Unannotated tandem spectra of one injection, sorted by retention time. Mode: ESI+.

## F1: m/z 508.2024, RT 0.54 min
strong (>30%): 120.0807 166.0875
medium (5-30%): 121.0848 149.0585 166.0603 167.0899
weak (<5%): 103.0559 131.0500 199.0443 267.0812 493.2826

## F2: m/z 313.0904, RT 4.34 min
strong (>30%): 108.0451 156.0119 156.0776
medium (5-30%): 92.0505 154.0621 155.0685 157.0802 173.0596 218.0244 245.1041 311.0818
weak (<5%): 93.0541 110.0612 125.0589 126.0670 127.0510 141.0524 157.0142 158.0081 230.0797

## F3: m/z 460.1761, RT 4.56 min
strong (>30%): 177.0554 248.1317 448.1595 460.1778
medium (5-30%): 120.0806 145.0290 178.0592 240.0797 249.0853 287.1367 337.1088 433.1660 449.1613

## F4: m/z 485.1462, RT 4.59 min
strong (>30%): 255.0654
medium (5-30%): 145.0277 177.0545 256.0690 265.1541
weak (<5%): 178.0584

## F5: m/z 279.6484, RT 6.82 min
strong (>30%): 125.0012 154.9429 184.0739 198.9695
medium (5-30%): 86.0964 104.1086 105.1126 112.9913 131.0026 136.9317 139.0313 149.0114 150.0360 162.9471 172.9548 180.9581 190.9629 192.9597 210.9694 216.9801 228.9789 258.0432

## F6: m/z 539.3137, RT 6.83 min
strong (>30%): 483.2483
medium (5-30%): 104.1077 146.9819 337.2743 484.2525
weak (<5%): 86.0973 184.0738 337.2039 338.2769 439.2232 473.1972 502.3301 539.3152

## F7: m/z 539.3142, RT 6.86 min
strong (>30%): 483.2471 537.3030
medium (5-30%): 104.1088 146.9824 337.2751 484.2425 539.3084
weak (<5%): 86.1011 439.2288

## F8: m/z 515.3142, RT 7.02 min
strong (>30%): 459.2496
medium (5-30%): 104.1079 146.9818 313.2746 460.2517
weak (<5%): 86.0972 314.2765 478.3325 485.7757 513.3214 515.3142

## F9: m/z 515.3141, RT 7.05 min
strong (>30%): 104.1085 459.2495
medium (5-30%): 146.9864 184.0750 313.2744 314.2772 335.1906 353.1993 460.2537 513.3198

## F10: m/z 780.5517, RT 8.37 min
strong (>30%): 146.9837 184.0738 721.4814 780.5491
medium (5-30%): 86.0985 185.0742 575.5079 576.5087 597.4849 598.4941 722.4820
weak (<5%): 121.0995 164.9951

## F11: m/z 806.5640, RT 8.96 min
strong (>30%): 146.9816 623.5015 624.5034 747.4926 806.5652
medium (5-30%): 86.0979 184.0727 601.5134 602.5195 622.4896 625.5085 747.3988 748.4935 749.4864
weak (<5%): 662.6175 804.5479

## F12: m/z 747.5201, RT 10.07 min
strong (>30%): 184.0748 575.5014 576.5070
medium (5-30%): 123.1190 137.1317 263.2389 313.2731 337.2733 577.5097 603.5325 604.5309
weak (<5%): 338.2807 605.5406

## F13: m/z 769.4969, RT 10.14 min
strong (>30%): 184.0730 195.0038
medium (5-30%): 176.9942 263.2415 575.4994 576.5100 597.4839 629.5537 769.4994

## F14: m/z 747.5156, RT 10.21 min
strong (>30%): 184.0743 575.5019 576.5081
medium (5-30%): 239.2399 313.2756 337.2808 577.5089 603.5353 604.5385
weak (<5%): 123.1208 149.1319

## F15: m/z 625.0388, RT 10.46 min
strong (>30%): 622.0292
medium (5-30%): 540.0063 623.0317
weak (<5%): 477.9905 558.0167

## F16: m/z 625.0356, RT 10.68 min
strong (>30%): 622.0290
medium (5-30%): 540.0066 623.0316
weak (<5%): 475.9944 477.9896 558.0164

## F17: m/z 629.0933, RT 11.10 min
strong (>30%): 629.0915
medium (5-30%): 121.0668 313.1981 351.2252 389.2442 447.2983 496.3346 505.3377 563.3844 621.4350

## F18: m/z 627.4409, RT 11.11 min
strong (>30%): 624.0327
medium (5-30%): 542.0083 625.0355
weak (<5%): 245.9339 395.9659 409.2706 409.7621 467.3033 479.9938 505.3466

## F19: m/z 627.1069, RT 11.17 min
strong (>30%): 624.0344
medium (5-30%): 542.0136 623.0325 625.0400
weak (<5%): 333.9586 351.9648 415.9785 477.9968 479.9929 539.9952 541.0075 560.0194 563.3727 621.4139

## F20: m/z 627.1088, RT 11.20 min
strong (>30%): 624.0340
medium (5-30%): 542.0141 623.0294 625.0364
weak (<5%): 477.9872 478.9913 479.9956 541.0164 560.0231 622.0286 623.9611

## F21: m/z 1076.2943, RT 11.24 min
strong (>30%): 307.2640 1076.2993
medium (5-30%): 245.2275 263.2351 308.2653 309.2798 504.3259 583.4675 701.3933 745.4278 935.6797 1007.6514
weak (<5%): 133.0876 144.0776 207.1772 504.8245 561.4746 655.4381 702.3817 746.4147 1008.6217 1074.4341

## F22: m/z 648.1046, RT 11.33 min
strong (>30%): 648.1087
medium (5-30%): 380.2484 447.2946 467.3082 505.3308 621.4125
weak (<5%): 117.0909 157.1048 186.1274 313.1996 371.2439 409.2776 429.2857 438.2865 448.2953 496.3277 563.3806 645.4315

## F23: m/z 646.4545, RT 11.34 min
strong (>30%): 380.2430 389.2488 409.2639 438.2878 438.7923 447.2939 467.3156 505.3393 554.3751 563.3748 621.4218

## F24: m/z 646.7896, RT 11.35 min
strong (>30%): 117.0930 157.1228 175.1331 322.2055 331.2071 380.2466 389.2491 409.2656 429.2828 438.2860 438.7869 447.2688 467.3114 467.8112 496.3303 505.3365 563.3806 621.4179

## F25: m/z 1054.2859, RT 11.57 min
strong (>30%): 307.2639 1054.2894
medium (5-30%): 177.1074 179.1803 245.2259 263.2368 281.2448 306.2097 308.2653 583.4673 657.3764 701.3911 702.4067 869.5308 963.6247
weak (<5%): 188.1071 239.1449 264.2445 307.2067 482.3154 914.6699 1001.1487

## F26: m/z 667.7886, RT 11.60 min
strong (>30%): 667.7869
medium (5-30%): 380.2461 409.2699 447.2953 467.3100 621.4194
weak (<5%): 81.0329 117.0901 157.1059 186.1264 215.1451 371.2388 380.7496 389.2602 409.7586 438.2924 438.7884 458.8075 496.2805 496.3294 505.3347 563.3749

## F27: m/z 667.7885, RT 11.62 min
strong (>30%): 667.7878
medium (5-30%): 409.2644 438.2892 447.2949 496.3217 505.3344
weak (<5%): 117.0937 342.2173 351.2285 351.7255 371.2458 389.2487 390.2562 448.3059 467.3167 525.3568 563.3763 621.4201 665.4259

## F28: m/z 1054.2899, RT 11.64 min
strong (>30%): 307.2642 1054.2875
medium (5-30%): 111.0813 133.0838 149.1346 166.0863 193.1612 245.2308 263.2382 281.2495 308.2691 583.4550 657.3662 658.3849 701.3901 848.0104 862.2451 914.1674 963.6257 964.6261 1001.1385 1050.7260

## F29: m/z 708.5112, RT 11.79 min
strong (>30%): 495.2636 551.3286 552.3299 607.3911 608.3937 663.4529 664.4603
medium (5-30%): 439.2039 440.2076 496.2708 497.2825 553.3344 609.3972 665.4590 708.5130

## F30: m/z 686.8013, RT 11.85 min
strong (>30%): 686.8011
medium (5-30%): 409.2688 438.2910 447.2892 467.3132 496.3307 505.3348 525.3464 621.4230 679.4628
weak (<5%): 99.0819 115.0773 186.1248 233.1762 313.1960 371.2454 380.2451 389.2503 409.7708 438.7932 563.3827 683.4335

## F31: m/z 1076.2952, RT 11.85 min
strong (>30%): 307.2638 1076.2997
medium (5-30%): 245.2265 263.2375 308.2670 504.3297 701.3917 1007.6597
weak (<5%): 121.1020 193.1591 246.2396 281.2456 504.8308 583.4719 702.3810 745.4216 795.5618 935.6833 936.1912 1008.6643 1073.4026 1074.7799

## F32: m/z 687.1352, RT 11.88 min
strong (>30%): 687.1342
medium (5-30%): 438.2859 447.2925 505.3286 685.4370
weak (<5%): 273.1924 331.2097 351.2206 380.7473 389.2550 409.2640 409.7780 438.7871 467.3102 467.8035 468.3198 496.3306 525.3450 563.3784 621.4174 661.4717 679.4600

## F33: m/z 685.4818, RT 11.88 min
strong (>30%): 117.0925 157.1234 186.1251 233.1735 351.2241 371.2448 389.2516 409.2696 438.2825 447.2931 467.3100 467.8098 496.8359 505.3383 563.3737 564.3845 679.4611 683.4362
medium (5-30%): 380.2515 525.3470 545.3798 622.4240

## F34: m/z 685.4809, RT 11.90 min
strong (>30%): 117.0927 313.1970 351.2297 380.2465 389.2493 390.2543 409.2640 429.2742 438.2829 438.7859 447.2933 467.3097 487.3262 496.3265 505.3275 525.3497 563.3740 621.4263 622.4196 679.4629 680.4776 683.4232

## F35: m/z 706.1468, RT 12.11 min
strong (>30%): 706.1458
medium (5-30%): 351.2265 409.2665 438.2942 467.3044 554.3654 641.5115
weak (<5%): 175.1373 390.2538 438.8006 447.2982 525.3500 583.3917 621.4097 702.3701

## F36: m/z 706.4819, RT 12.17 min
strong (>30%): 706.4812
medium (5-30%): 389.2540 563.3824 621.4215
weak (<5%): 117.0906 233.1748 313.1980 342.2208 371.2460 380.2483 409.2659 438.2940 438.7946 447.2983 467.3075 467.8136 496.3363 496.8252 503.3215 505.3352 525.3477 679.4676

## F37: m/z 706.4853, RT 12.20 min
strong (>30%): 706.4816
medium (5-30%): 467.3098 679.4589
weak (<5%): 117.0905 157.1060 175.1296 380.2398 409.2694 409.7726 410.2767 438.2916 438.7898 447.2909 467.8126 496.3333 496.8320 505.3340 525.3522 554.3708 563.3878 621.4165 680.4711

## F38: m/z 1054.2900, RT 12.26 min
strong (>30%): 307.2644 1054.2861
medium (5-30%): 245.2259 263.2373 281.2523 308.2672 482.3153 657.3620 701.3870 773.5449 914.1518 963.6320 1001.6424
weak (<5%): 95.0850 151.1113 165.1295 264.2416 309.2706 583.4717 863.7205 964.6197 1000.6457

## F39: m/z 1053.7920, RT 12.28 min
strong (>30%): 307.2643 1053.7812
medium (5-30%): 133.0856 245.2243 263.2384 264.2411 308.2632 657.3636 701.3931 774.0532 848.0125 914.1682 963.6244 1000.6178 1001.1447 1049.7639 1050.7396
weak (<5%): 95.0864 281.2522 284.1913 482.3121 1050.0736

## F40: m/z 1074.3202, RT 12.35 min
strong (>30%): 307.2632
medium (5-30%): 245.2265 263.2388 264.2390 281.2490 308.2706 309.2797 504.3263 504.8306 515.3209 583.4643 701.3932 702.3859 745.4226 746.4285 936.1844 1007.6366 1008.6555 1009.6631 1070.0731 1070.4318 1070.7739

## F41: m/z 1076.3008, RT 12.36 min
strong (>30%): 307.2646 1076.3010
medium (5-30%): 245.2260 263.2373 308.2676 583.4770 701.3939 745.4266 1007.6445 1074.0863
weak (<5%): 133.0870 166.0926 264.2445 504.3327 655.4419 702.4030 795.5677 936.1813 1008.6410 1073.7581 1074.4241 1074.7610

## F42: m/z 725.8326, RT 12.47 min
strong (>30%): 725.8298
medium (5-30%): 389.2491 438.2919 447.2979 467.3125 563.3809 621.4190
weak (<5%): 117.0895 409.7698 438.7858 505.3365 679.4620 685.4283

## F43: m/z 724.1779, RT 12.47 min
strong (>30%): 233.1802 380.2451 409.2691 438.2714 447.2848 467.3089 496.3301 505.3358 554.8733 563.3813 621.4105 679.4612 685.4397 721.4971

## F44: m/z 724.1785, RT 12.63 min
strong (>30%): 99.0810 117.0896 186.1254 313.1909 380.2399 389.2487 409.2623 409.7666 429.2752 438.2919 447.2609 447.2962 467.3076 496.3378 505.3352 525.3469 563.3710 621.4291 679.4602 685.4286

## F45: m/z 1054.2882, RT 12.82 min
strong (>30%): 307.2640 1054.2864
medium (5-30%): 179.1448 245.2249 263.2389 308.2674 583.4662 657.3667 913.6721 914.1613 963.6293
weak (<5%): 264.2393 281.2462 306.7152 482.3144 658.3699 701.3990 702.3992 870.0233 964.6392 1001.1467 1002.1500

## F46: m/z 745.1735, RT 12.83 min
strong (>30%): 745.1766
medium (5-30%): 409.2712 438.7914 447.2940 467.3058 679.4534
weak (<5%): 380.2491 410.2672 438.2794 467.8079

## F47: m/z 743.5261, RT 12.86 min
strong (>30%): 175.1481 186.1288 351.2300 380.2487 409.2621 409.7745 438.2902 467.3077 467.8125 496.3332 525.3565 621.4016 679.4556 737.5111 738.5071

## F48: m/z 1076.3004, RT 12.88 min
strong (>30%): 307.2633 1076.2963
medium (5-30%): 245.2262 263.2379 308.2672 583.4742 701.3931 1007.6471 1074.4303
weak (<5%): 133.0846 147.1113 281.2467 309.2787 504.3306 702.4011 745.4142 746.4255 935.6735 936.1762 1008.6539 1073.7596 1074.0930

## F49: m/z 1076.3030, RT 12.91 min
strong (>30%): 307.2632 1076.3018
medium (5-30%): 245.2256 263.2375 308.2671 701.3930 745.4222 1007.6437 1074.0863 1074.7657
weak (<5%): 133.0882 166.0913 264.2499 504.3258 583.4726 584.4813 702.3921 795.5533 936.1782 1008.6597 1073.7588 1074.4347

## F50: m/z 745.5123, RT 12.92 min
strong (>30%): 745.5097
medium (5-30%): 157.1021 380.2445 409.2662 438.2862 438.7870 447.2921 467.3082 496.3305 525.3484 621.4238 679.4611 737.4998
weak (<5%): 313.2030 380.7473 381.2461 467.8026 525.8593 554.3702 554.8585 564.3937 583.8937

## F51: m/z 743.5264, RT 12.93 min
strong (>30%): 117.0932 186.1257 215.1478 307.2646 331.2082 389.2480 409.2683 438.2852 447.2930 467.3060 468.3152 496.3276 525.3568 554.3665 563.3828 583.8869 679.4565 741.5145
medium (5-30%): 737.5002

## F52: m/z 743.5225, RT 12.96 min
strong (>30%): 117.0926 313.2004 380.2458 389.2477 409.2632 438.2937 438.7878 447.2888 467.3041 467.8128 496.3292 525.3453 525.8467 554.8765 563.3795 621.4102 641.4308 679.4497 737.5048

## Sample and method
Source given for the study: food metagenome
Mass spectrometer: maXis
Material: Grain_mixtures_zoo_foods_corn_base
Extract: ethanol-water (19:1)
Method: C18 reverse phase UHPLC, ESI positive, Bruker maXis impact HD
Setting: solid material, frozen
Food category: food_source_plant
Study: GFOP - Food - Beverage - Data set 1
Keywords: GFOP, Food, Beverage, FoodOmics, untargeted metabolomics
